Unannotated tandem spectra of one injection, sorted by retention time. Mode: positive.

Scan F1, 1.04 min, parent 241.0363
```text
105.0691/663
134.9420/738
136.9161/677
144.0470/677
150.9358/889
152.9715/648
156.8869/663
159.9547/617
162.1287/693
162.9731/9999
163.9712/843
166.9946/693
179.9768/873
180.8962/602
180.9816/3237
186.9430/663
193.9750/677
198.9981/1310
204.0339/768
209.0954/798
211.0680/587
211.0969/813
```

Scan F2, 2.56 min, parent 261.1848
```text
112.9195/3177
158.1524/2980
162.9715/7082
163.9752/2914
164.9371/2715
170.0380/3773
181.9595/5495
183.0994/8738
184.0289/3046
184.1157/3111
197.9685/3510
200.0540/3046
202.0427/3773
202.0853/3707
219.0960/9999
220.1027/5163
221.1489/3974
223.0972/3177
234.9631/3444
235.0698/3905
259.0565/2914
259.1114/3309
```

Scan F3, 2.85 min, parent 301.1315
```text
140.1425/672
147.0356/1003
172.0842/694
177.0235/684
184.0328/618
202.9810/639
203.0349/672
206.0312/628
214.0852/618
215.0564/1367
233.0688/1377
243.0663/705
250.1085/705
252.9043/628
258.0518/4772
259.0515/1896
270.1324/661
277.0593/1422
286.0459/9999
287.0507/1577
288.0542/618
299.1358/826
```

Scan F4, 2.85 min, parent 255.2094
```text
115.0549/7056
123.9805/7938
132.9984/8528
149.0571/6764
149.0984/8820
152.0526/7202
165.1577/7056
166.0282/7646
175.9953/7056
177.0878/7792
181.0435/7499
191.1451/7646
192.0760/9999
201.0664/8674
205.1212/7792
213.0006/6910
224.0859/8966
229.0926/8381
230.1134/7202
246.0908/7792
246.7592/7056
253.1418/7499
```

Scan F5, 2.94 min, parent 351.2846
```text
107.0877/3457
125.0974/3394
140.9594/3269
172.0947/3834
173.0906/3269
173.1320/3269
197.0493/3205
227.0173/3205
235.0648/3080
243.1395/3773
245.0975/4086
250.0928/3080
253.0387/4149
255.1199/5911
263.0739/3205
277.1400/3394
293.1883/4086
304.0981/3144
317.1732/3144
323.1266/3269
349.1654/3521
349.2003/9999
```

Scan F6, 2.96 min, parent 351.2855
```text
119.0892/2028
135.0809/2797
151.0726/1818
159.0753/1643
163.0371/4022
172.9964/1818
175.0726/1713
181.1212/1818
199.1160/1993
207.0848/1783
221.1203/2552
230.1368/2063
234.9733/1783
263.0052/1783
273.1503/1888
281.1185/1748
286.0476/1678
314.1373/1713
331.1462/2342
331.1904/2063
347.0486/2342
349.1970/9999
```

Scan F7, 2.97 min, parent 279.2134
```text
118.0147/4832
119.0849/5850
131.0005/5171
137.1026/4748
143.0840/5171
144.9249/4916
151.1193/4325
159.0853/4239
175.0515/4325
179.1664/4239
184.0571/4239
188.0220/4748
189.0788/4239
198.0029/4492
203.0689/4325
203.1340/4239
209.0150/4492
222.0753/5171
229.0906/4409
242.0437/4492
277.1165/9999
277.1844/4660
```

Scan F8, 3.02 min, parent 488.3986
```text
103.0671/8332
147.0451/7822
193.0965/6282
214.0879/6411
216.9827/6282
247.1373/6925
274.1562/6537
355.0932/6411
356.9704/6282
362.6808/6411
368.0356/6537
375.2274/6666
381.1086/7952
386.9808/6411
392.0228/6282
393.1621/6537
413.2589/9101
414.1109/6795
414.2629/6925
470.2836/6925
471.3054/6925
485.2342/9999
```

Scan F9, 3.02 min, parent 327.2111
```text
128.1151/6362
131.0527/6882
150.0668/7269
155.0877/7140
165.0527/6749
173.0921/6362
188.0900/7398
191.1064/7140
195.0783/6491
209.0753/7398
222.0857/6362
223.0593/6620
223.0928/9999
241.1064/6620
265.1746/6362
275.2082/6491
287.1539/8567
293.1553/6749
307.1100/6491
312.0461/6491
318.1492/7531
325.1586/7398
```

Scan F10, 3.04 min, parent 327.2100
```text
97.0988/1510
133.1016/2296
147.0331/1541
157.0628/1541
161.0942/1730
163.0217/1761
171.0989/1541
201.0409/1541
211.1345/1541
213.0693/6951
217.0765/1667
221.1172/1541
223.0943/9999
247.0936/1918
255.1716/1541
269.1259/1541
273.1886/1541
283.1872/1573
291.2018/1698
294.1088/1698
301.0677/3553
318.1386/1541
```

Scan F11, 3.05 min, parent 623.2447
```text
125.0573/471
214.1695/491
223.0687/481
227.1251/491
249.1747/558
271.0552/712
301.0653/1722
302.0685/1193
316.1296/471
320.1291/481
323.0521/9999
324.0531/2175
325.0515/616
327.1471/770
349.1234/549
365.1911/529
377.1880/491
462.6547/616
471.2537/510
525.2626/568
533.2042/500
610.0647/1039
```

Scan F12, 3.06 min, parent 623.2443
```text
102.9730/753
105.0631/616
137.1073/685
177.1322/657
235.0649/699
235.2602/630
269.1066/699
299.1430/630
301.0693/2301
323.0523/9999
324.0555/3713
329.1743/671
339.8143/630
342.0701/959
345.1683/630
357.0280/931
375.0333/1000
428.1653/699
461.5132/699
581.1361/726
595.0613/699
610.0568/753
```

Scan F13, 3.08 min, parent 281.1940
```text
107.0469/9999
119.0460/3142
134.8846/4102
145.1120/3142
147.0865/4230
168.0497/3655
170.1325/4230
182.8151/3270
183.0755/3718
192.1110/3333
211.0722/4230
212.0003/3527
213.1839/3205
219.2046/3655
219.9446/3589
226.0773/3333
229.1572/3589
249.1093/5449
279.0378/3655
279.1244/4871
279.1606/3461
279.1957/3655
```

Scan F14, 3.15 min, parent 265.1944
```text
131.0054/4210
139.0739/4823
148.1212/3685
148.8899/3685
158.0684/5352
159.1133/3861
160.0659/4823
173.0936/4210
184.1196/3773
189.1619/3773
197.1210/4911
209.1220/4122
213.0418/4298
222.0330/5528
227.0358/4034
229.1600/3946
247.1287/6754
247.1537/4034
249.0844/4739
263.1245/8773
263.1593/9999
263.1973/4386
```

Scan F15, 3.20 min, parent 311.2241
```text
105.0714/6045
127.1085/6045
147.0817/6168
159.1157/6787
175.1360/6541
183.1138/7653
189.1617/8022
197.9920/6045
203.1353/6418
217.0506/6541
236.1707/6045
249.2820/6045
255.1721/5799
255.1975/5799
257.0763/6295
263.2056/9999
273.1820/5799
280.1323/6168
281.0455/7899
289.1114/6295
291.1881/6045
309.1629/6418
```

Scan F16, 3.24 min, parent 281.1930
```text
135.0809/2081
148.8386/2164
150.0524/2245
161.0955/2081
166.0975/2203
169.0163/2041
181.1252/2245
194.8880/2164
203.1071/9999
204.1139/4327
209.1187/2081
221.0228/2000
230.7349/2041
235.1656/3634
238.0977/2286
241.9973/2776
242.1057/2245
261.0857/2041
261.1433/2122
262.1445/2286
279.0861/2000
279.1917/2408
```

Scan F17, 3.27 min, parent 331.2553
```text
107.0498/1250
107.0877/1666
128.0319/1496
134.0999/1398
155.0780/1446
163.0752/1372
169.0990/2941
177.0845/1299
187.7984/1348
201.0667/1274
217.1177/2181
223.0685/1740
225.1296/1324
230.1127/1274
250.1212/1348
259.7434/1299
283.0735/1274
295.1643/1716
307.1931/1496
311.1588/1692
319.0693/1470
329.1726/9999
```

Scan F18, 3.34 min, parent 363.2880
```text
95.0523/9343
124.0736/7759
133.9272/8287
137.0584/8287
143.0532/6843
165.0683/6447
169.0673/6579
176.9919/6711
181.1266/7103
226.1250/6447
232.1425/6843
279.1306/6447
283.1327/7367
283.1741/8159
284.1526/6975
286.1500/6843
290.0558/6975
303.1585/9999
315.1119/6975
319.1765/6711
350.0948/7759
361.2395/9079
```

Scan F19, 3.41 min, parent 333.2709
```text
127.0704/1126
147.1179/1339
155.0817/1157
161.0971/1202
163.1111/807
185.1144/1963
195.0800/837
203.1373/792
229.1192/1096
243.0729/792
251.1201/928
255.1150/1141
255.1740/944
257.1147/822
267.0546/867
269.1533/867
296.2289/853
297.1829/2221
298.1866/1887
313.1798/882
315.1941/2527
331.1863/9999
```

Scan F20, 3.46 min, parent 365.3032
```text
137.0562/2296
161.1046/2386
167.0813/2251
174.0844/2612
177.0880/5000
195.0744/2251
212.1249/2431
215.0619/2296
243.1038/2117
267.0773/2027
273.2582/2072
286.1453/2251
287.1071/2657
287.1656/2792
288.1766/2386
298.9369/2341
301.1599/2206
303.1278/1982
333.1103/4458
333.1917/1982
363.0682/1982
363.2093/9999
```

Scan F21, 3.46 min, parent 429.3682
```text
123.0519/8814
131.0075/8304
143.0890/8979
146.0699/8304
161.0996/8474
185.0169/8644
187.0713/8644
208.1073/8474
216.0872/7964
221.1384/7624
261.1116/7964
261.1599/7624
267.0642/9319
267.1651/7964
285.1230/8474
286.1183/7794
289.0640/8644
294.0787/8304
347.1565/9489
363.2136/9999
387.2386/7794
389.1627/7794
```

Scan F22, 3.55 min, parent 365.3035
```text
107.0839/3009
119.0822/2331
151.0440/2373
161.1005/2543
163.1113/2373
165.0457/2203
168.0964/2203
220.1073/2203
261.1636/2331
286.3117/3474
287.1635/5086
289.1806/3050
294.7893/2585
307.1252/3434
310.1103/2415
323.1635/2246
331.1818/4070
333.0165/2500
355.7699/3137
363.1437/2373
363.1736/4874
363.2149/9999
```

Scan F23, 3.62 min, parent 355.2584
```text
135.0792/5210
135.1162/5424
147.1159/5000
151.0711/5000
154.9821/4891
213.0510/5210
219.1405/5318
220.1047/6062
223.1081/4891
231.0563/5318
237.1448/4891
243.0910/5105
255.1076/4891
256.1655/5105
257.1409/4891
273.0980/5318
275.1074/5529
285.1138/6594
290.2332/5318
295.1651/6699
325.6905/5529
339.1925/9999
```

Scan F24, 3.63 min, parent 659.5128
```text
66.0628/3202
139.0109/3708
231.1743/2753
243.1356/2809
251.0938/8817
269.1065/7473
275.2031/2977
285.1018/3370
295.1647/3370
296.1681/3483
299.2062/2753
308.9135/3314
312.1287/2864
333.2050/9999
347.1468/3483
349.1706/3765
349.1992/7643
349.2591/4607
351.1576/2864
389.2196/4943
561.2997/4271
657.3755/4663
```

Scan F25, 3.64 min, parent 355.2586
```text
67.9751/5903
124.0830/5785
136.1612/6145
172.1319/6145
178.1007/5664
187.0229/5664
206.0321/5903
215.1646/5422
222.9862/5664
275.1931/9999
282.1783/5422
295.1609/8311
297.1474/5903
305.1725/7231
306.1430/5903
324.0228/5664
326.1143/6387
328.1079/5785
330.1437/5543
339.1887/5785
348.9690/6989
353.1712/6747
```

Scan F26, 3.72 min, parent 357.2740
```text
105.0687/1227
107.0490/2071
121.1154/1355
128.0640/1227
161.0950/1279
181.0523/1482
221.1833/1406
228.1198/1355
251.0966/1457
257.9806/1432
267.1658/1227
271.0963/1329
271.1416/1304
273.0999/1329
279.1537/1201
284.1402/1457
314.2025/1482
321.1888/1252
327.0419/1252
337.1689/1662
341.2145/1917
355.1836/9999
```

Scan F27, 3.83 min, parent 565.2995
```text
147.0423/2403
165.0688/1183
215.1032/961
225.0140/1017
238.1016/998
244.1044/980
249.1067/961
295.1615/961
305.0425/1405
309.0819/1053
322.0880/1053
347.0494/1164
365.0586/1183
366.0602/1035
427.1138/2070
445.1261/1460
446.1322/998
545.1581/1220
545.4885/998
547.1752/3513
548.1808/2588
563.1692/9999
```

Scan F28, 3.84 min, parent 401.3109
```text
109.0718/5695
131.0989/6709
160.0460/6077
160.1115/5569
164.0759/6709
165.0867/5569
167.0662/6835
177.0531/7086
196.0960/5569
229.0734/5569
252.0200/5946
269.1590/6835
282.1313/5695
289.1443/6961
293.1350/5569
296.0959/6077
348.0588/6328
367.1065/6077
381.2132/6328
399.1863/6077
399.2149/9999
399.3029/6328
```

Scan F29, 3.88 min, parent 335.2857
```text
121.1024/592
123.0766/627
147.1269/568
156.0939/568
173.1323/699
175.1552/639
179.1087/568
185.0934/568
194.1037/580
201.1239/675
215.1444/1113
231.1321/580
235.1392/592
243.0675/568
247.0575/615
289.1835/663
294.2504/592
299.1989/592
301.2094/604
303.1532/592
317.2067/627
333.2020/9999
```

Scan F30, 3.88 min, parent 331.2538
```text
105.0657/3183
109.0595/2738
121.1002/3183
129.0703/2738
156.1038/3183
180.1060/3310
195.0723/3565
195.1225/2802
199.1339/2738
205.1508/2929
207.1133/2738
209.1168/2993
215.1385/3183
224.1645/3183
229.8061/2866
234.1487/3310
247.0982/4012
249.1448/2802
251.1683/5731
252.1625/2802
291.0984/3119
329.1711/9999
```

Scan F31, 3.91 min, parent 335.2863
```text
105.8790/620
107.0496/620
109.0995/693
131.0850/985
133.1002/657
137.0777/644
139.0771/669
167.0854/827
172.8299/730
173.1325/644
183.1138/985
199.1564/681
212.1171/925
213.1645/925
225.1637/742
235.1363/632
239.1747/863
280.2301/718
281.1889/1046
294.1823/632
317.2099/693
333.2025/9999
```

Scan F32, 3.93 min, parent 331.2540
```text
151.1250/6956
157.1060/7247
160.8427/6375
161.1355/7101
173.1413/7247
180.9562/7247
195.0653/6375
219.1053/6518
225.0532/8116
225.1069/8255
234.0239/7970
239.1808/7101
251.1241/8839
266.1816/6664
267.0750/7533
276.1998/7387
278.2252/6664
299.1996/6956
302.1114/8547
313.1714/7101
329.0880/7678
329.1704/9999
```

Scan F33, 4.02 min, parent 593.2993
```text
165.0177/3566
232.0705/3246
233.1326/3246
287.0656/4011
301.0681/4965
302.0764/3566
313.0686/9229
313.1100/3693
356.0742/3311
359.2840/3629
362.2166/3629
406.0767/4584
433.0884/3501
467.1098/3373
490.0912/3373
495.1066/7322
513.1172/9999
519.0362/3819
536.1695/3311
547.1739/7322
575.1758/6941
576.1717/3946
```

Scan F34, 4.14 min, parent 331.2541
```text
70.0563/5509
109.0970/5101
120.0887/4898
159.0662/5101
168.0299/6224
211.1418/4592
231.1344/5000
239.1841/4898
240.0958/4898
255.1193/4898
258.1889/4796
261.0840/5203
267.1566/5101
271.1205/5613
275.1573/5203
275.2068/4796
279.1654/4592
298.3572/5101
306.1750/4694
313.1974/7038
315.1879/9388
329.1715/9999
```

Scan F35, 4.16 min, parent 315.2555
```text
131.0903/1046
176.9137/906
183.1095/945
187.1187/1187
187.1486/1026
197.1430/1026
218.1113/966
225.1312/1106
233.2549/925
239.1432/1147
241.9587/945
243.0866/1126
245.1182/1207
258.9023/906
273.0987/1086
274.0827/945
295.2200/1831
297.1822/9999
298.1820/1770
299.2621/1005
300.0727/945
313.1920/4343
```

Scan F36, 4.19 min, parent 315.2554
```text
131.0858/821
133.1061/821
143.0827/1374
146.0660/821
180.9806/853
181.1011/947
205.1207/1311
206.1385/869
254.1005/900
264.0895/885
267.2155/947
268.2112/853
268.9812/932
272.0674/1785
283.2062/1753
286.1357/853
297.1821/9999
298.1848/3127
299.2011/885
301.2121/1485
313.1381/1390
313.1998/3869
```

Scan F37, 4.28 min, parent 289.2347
```text
125.0537/8643
133.1026/6778
147.1162/9317
149.1358/7960
156.1488/8472
166.0703/8643
172.1689/8643
177.1439/7116
182.9855/6949
197.0144/9828
198.1078/8984
199.1510/8472
220.9354/7457
225.1191/8301
232.9206/6778
247.1736/8643
253.0958/9999
264.9369/7623
265.0729/8472
273.2235/8131
281.0437/7794
287.1723/7960
```

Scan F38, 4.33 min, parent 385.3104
```text
110.1032/1871
147.0125/2244
149.1481/1768
165.0506/2822
177.0460/2006
188.1352/1700
199.0753/1972
201.1496/2856
205.0818/2618
217.0928/1837
271.1326/1938
287.1035/1972
287.1339/1734
289.1813/2244
298.7047/1734
305.1511/1905
318.2511/1734
319.0111/1905
341.1689/3266
351.2522/1768
383.1498/1734
383.2184/9999
```

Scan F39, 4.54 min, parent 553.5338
```text
105.0711/5517
125.0981/6663
135.1188/6247
143.0873/5727
183.0016/5517
185.1295/9999
196.8551/5727
199.1494/6247
225.1668/5622
277.2154/6768
283.1087/7288
299.2101/5417
318.2117/6142
327.2242/5727
332.1538/5517
341.2428/6247
370.2822/7393
377.0669/5312
398.3184/7708
429.2553/6037
454.3542/5517
509.6784/5832
```

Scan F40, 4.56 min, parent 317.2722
```text
135.0839/605
149.0952/884
152.0856/687
155.8752/629
161.0573/594
166.8069/745
179.9646/1153
183.9447/617
223.0548/698
242.8908/582
255.1763/768
270.7097/594
275.9465/582
276.1049/582
299.1971/9999
300.1970/2083
301.2057/978
302.2182/780
315.0828/675
315.1552/1874
315.1900/1432
315.2276/1222
```

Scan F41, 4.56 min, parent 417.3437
```text
171.0791/2649
179.9699/2379
195.0390/2649
199.1592/2324
219.1377/2649
222.0248/3676
226.1440/2594
229.1159/2379
241.1327/2811
247.8025/2432
299.1377/2379
299.1977/4161
311.2824/3027
316.1790/2702
317.2092/9999
329.0569/2594
333.1721/6272
339.1868/7731
340.1940/3730
351.1803/3783
370.1480/2755
415.2902/2811
```

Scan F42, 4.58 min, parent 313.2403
```text
121.1024/5054
126.0992/4945
135.1186/5054
149.1308/5162
150.1384/5054
160.0639/5914
165.1227/5378
187.0067/4410
199.1451/4623
237.1113/5806
244.9136/4515
253.1619/5054
269.8264/4515
270.1043/5270
270.1272/5486
277.2172/9999
291.2206/4945
293.0877/4515
293.2101/7851
299.1979/5698
300.0678/5054
311.1727/6450
```

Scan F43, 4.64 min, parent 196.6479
```text
107.0819/1352
121.1000/840
125.0578/902
126.0454/809
133.0356/933
137.0617/1804
144.0738/793
146.0678/1571
153.0278/855
155.0439/809
155.0728/2130
158.0826/1944
164.0771/2270
167.0361/840
167.0894/2411
176.0949/5600
178.1272/809
180.1271/886
181.0546/1306
185.0994/9999
188.0964/871
188.1155/1197
```

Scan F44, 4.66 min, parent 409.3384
```text
88.8721/607
156.0395/615
169.0486/677
240.1329/1055
241.1446/862
269.1364/1257
279.1584/677
280.1589/1091
281.1341/2973
283.1501/765
291.1563/932
315.1614/923
321.1658/9999
322.1729/1276
333.1761/1548
334.1752/1099
339.1884/888
351.1826/1267
391.2474/3095
392.2502/1214
393.2506/765
407.2480/1073
```

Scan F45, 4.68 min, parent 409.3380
```text
156.0428/881
169.0468/684
225.1106/698
255.1172/589
269.1339/935
280.1658/786
281.1357/3298
282.1437/1429
291.1554/772
293.1716/677
309.1664/874
321.1672/9999
322.1726/2242
323.1735/529
333.2005/515
335.2122/488
339.1900/1301
340.1938/569
351.1841/1734
391.2429/2221
392.2505/1971
393.2588/712
```

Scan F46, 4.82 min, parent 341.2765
```text
95.0243/2378
110.0695/2524
119.0897/2670
131.0898/3106
145.1052/2622
167.0843/2573
168.1017/2912
199.1110/3155
241.1251/2622
276.9617/2670
277.1802/4368
278.2480/2427
280.0531/2573
301.1180/2524
302.0798/2765
311.0573/3106
320.0985/3737
320.1519/2863
323.1978/9999
324.1588/2427
324.2003/5048
339.1900/7377
```

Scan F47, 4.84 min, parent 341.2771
```text
105.0654/2216
135.1159/2216
188.7845/3152
205.7805/2118
243.1414/2118
252.1903/2167
254.1405/2511
263.1672/2167
267.1946/3103
277.1825/3544
295.2570/2511
297.1750/2265
300.8430/2462
301.2051/2118
303.2359/2856
307.1530/2216
311.1516/2412
312.1316/2265
315.1090/2856
323.1955/9999
324.2047/2560
339.1898/7582
```

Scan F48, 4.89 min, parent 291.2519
```text
111.0736/3909
112.0717/3682
116.0624/3607
131.0849/3384
132.0971/4059
136.0842/3607
148.0702/5186
152.0822/3909
154.9518/4210
157.1116/4511
160.1312/9999
165.0786/3532
173.1300/3460
175.0728/3909
185.1332/3307
219.1737/6615
237.2144/3758
261.1372/3532
273.1840/6090
275.1991/5714
289.0801/4888
289.1729/5864
```

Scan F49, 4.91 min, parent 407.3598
```text
99.9447/5123
139.0314/4047
173.0907/3800
199.1975/3800
200.1140/3882
211.0972/4047
237.1408/4379
242.9578/3966
255.1305/4710
266.2679/4297
267.1127/3882
281.1389/9999
299.8799/3634
301.2079/3719
315.1896/3634
320.6886/4132
321.1659/7022
340.1624/3634
360.1507/4132
398.0422/3966
405.2224/9005
405.2561/9089
```

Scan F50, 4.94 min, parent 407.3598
```text
156.0381/4735
157.9905/5894
174.0185/4735
183.0731/3999
207.1580/4631
224.9714/3999
225.0818/3894
240.1282/4735
264.8671/4631
272.1374/5472
273.1953/4314
281.1208/4735
281.1501/5157
285.1494/4209
291.1537/4209
305.1712/4842
313.0947/3894
319.0160/4524
321.1717/4735
325.1865/4735
358.1747/9999
362.9085/4524
```

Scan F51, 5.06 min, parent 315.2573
```text
149.0958/3144
157.1062/3629
159.1152/7017
185.1301/3144
187.0354/3548
199.0652/3710
199.1298/3629
202.0464/3791
207.1148/5083
235.1304/5727
237.1312/3467
246.1591/3467
246.8464/3629
248.0702/3951
279.8319/3548
284.9643/3467
292.1804/3791
297.1945/4193
299.2000/6534
302.9538/4193
313.1927/9999
313.2343/6048
```

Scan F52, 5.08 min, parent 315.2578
```text
124.9905/2462
125.1262/2410
135.0761/2410
141.0704/2512
142.0742/2462
145.1021/2512
163.1131/2769
170.0750/2153
183.0864/2153
193.0920/2153
195.1350/2410
199.9308/2308
203.1424/2512
226.1605/2256
235.8767/2359
237.0792/2666
269.0768/2205
275.1653/2615
299.1944/2563
313.1819/9999
313.2078/6153
313.2669/2512
```

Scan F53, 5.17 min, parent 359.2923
```text
107.0487/5160
131.0825/4622
159.0779/4622
177.1349/6555
205.1584/5052
206.0600/4622
227.1464/5590
250.0961/4731
269.0447/4944
279.1739/4622
281.2455/5052
285.1631/5268
292.1844/5052
297.1128/5482
299.1982/4731
301.0216/4731
322.2155/4731
334.9611/5374
338.0964/4731
339.1619/9999
339.2036/7952
357.2098/5912
```

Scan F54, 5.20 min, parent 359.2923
```text
105.0671/5199
121.0624/5733
121.0996/5199
167.0347/5998
169.0983/5733
187.0710/5464
197.0577/6797
205.0585/5199
241.0881/5464
245.1179/7065
264.1560/5330
269.0771/5464
282.1470/6263
294.1158/7065
297.1571/5599
335.0846/6263
339.1067/6666
339.1618/8793
356.8655/5330
357.1430/7599
357.1693/9999
357.2244/5863
```

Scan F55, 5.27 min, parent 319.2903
```text
83.0613/2589
146.1154/2411
159.1129/2589
189.1614/2589
203.0688/3177
226.1876/2529
230.1216/2589
239.1333/2470
239.1825/2648
241.1035/3001
242.0529/2470
245.0431/2764
245.0960/2764
256.2917/2764
297.6752/3001
299.2007/4881
301.2119/9999
302.2167/2648
303.2173/2470
316.2818/2823
317.2097/8003
317.3265/2764
```

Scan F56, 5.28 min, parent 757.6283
```text
191.1066/7321
233.1255/9283
270.0440/6964
279.1004/9283
296.1735/7856
311.1016/6964
315.1898/6964
329.0766/6787
341.1762/7679
341.2078/7140
367.1737/7856
417.2672/7498
427.2679/6964
431.1881/8033
471.2538/7140
474.2172/6964
553.8596/6964
611.0676/7498
622.8445/9999
638.4940/6964
647.6011/7140
735.3837/7856
```

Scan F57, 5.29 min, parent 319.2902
```text
107.0857/1117
141.0658/1243
146.1178/1167
153.0701/1218
163.0752/1269
173.1037/1142
185.1303/1218
197.1332/1446
201.1257/1142
228.0859/1192
231.1370/1091
232.1818/1370
242.2919/1167
263.1214/1396
275.2065/1117
281.1909/1852
300.2866/1167
301.2131/9999
302.2169/1877
302.3277/1117
317.1734/1117
317.2045/2843
```

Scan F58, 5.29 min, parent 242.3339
```text
123.0076/7143
133.0994/6031
137.9590/5715
149.0911/6983
157.1015/6824
166.8676/7143
180.9900/6031
182.1026/9999
189.0301/7303
198.1430/8415
213.1808/5715
216.9214/8095
224.1306/6031
```

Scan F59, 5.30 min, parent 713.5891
```text
97.1028/6117
113.0808/9550
117.0698/6716
173.0121/7908
273.1494/6416
293.1476/6566
341.2058/6267
343.1122/6416
351.1565/7160
375.1739/7908
377.1806/8801
385.2209/6716
417.2227/9999
419.2695/6117
452.2884/6716
453.0673/7010
506.1419/6267
516.1462/6566
546.1652/6566
576.1536/6117
633.2162/6866
667.0417/7309
```

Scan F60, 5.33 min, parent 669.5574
```text
181.1185/5978
217.1207/5289
271.8192/5978
315.1824/5402
325.1614/5402
328.0705/4713
331.1554/5634
339.1947/5518
343.2191/5289
355.1273/5634
371.1595/9999
380.2162/5518
398.9278/4713
463.9570/4713
467.8910/5402
524.1555/5862
591.2136/4829
593.2656/5402
594.2796/7243
621.2735/6783
653.2866/8280
667.4014/6899
```

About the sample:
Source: Cyanobacteria
Instrument: maXis
Preparation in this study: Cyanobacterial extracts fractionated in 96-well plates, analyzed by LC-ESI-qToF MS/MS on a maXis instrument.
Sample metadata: method: LC-ESI-qToF MS/MS, maXis
Data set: Cyanobacteria
